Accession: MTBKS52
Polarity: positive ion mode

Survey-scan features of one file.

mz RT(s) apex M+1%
334.785 1080 1.4e1 -
471.790 1080 6.9e0 -
581.653 1081 1.1e1 -
148.472 1081 1.4e1 -
148.978 1081 1.3e1 -
180.994 1082 2.1e1 -
276.899 1082 3.0e1 -
137.983 1082 1.4e1 -
125.475 1082 9.1e0 -
417.823 1082 7.2e0 -
181.992 1082 5.1e0 -
230.885 1083 1.7e1 -
282.837 1083 6.9e0 -
183.985 1083 2.4e1 -
199.986 1083 1.8e1 -
218.874 1083 1.3e1 -
414.755 1083 1.1e1 -
146.932 1083 5.1e0 -
256.900 1084 3.1e1 -
597.652 1084 2.6e1 -
482.723 1084 1.0e1 -
169.976 1084 2.4e1 -
124.959 1084 1.2e1 -
140.994 1085 2.0e1 -
127.454 1085 1.2e1 -
355.293 1085 5.1e0 -
184.986 1085 3.1e1 -
149.958 1085 3.0e1 -
155.998 1085 1.5e1 -
411.769 1085 8.8e0 -
714.592 1085 7.1e0 -
318.800 1086 3.5e1 -
180.987 1086 1.2e1 -
131.936 1086 9.1e0 -
361.802 1086 2.5e1 -
153.005 1086 1.2e1 -
338.850 1086 1.0e1 -
626.610 1086 5.1e0 -
244.874 1087 3.1e1 -
410.782 1087 1.5e1 -
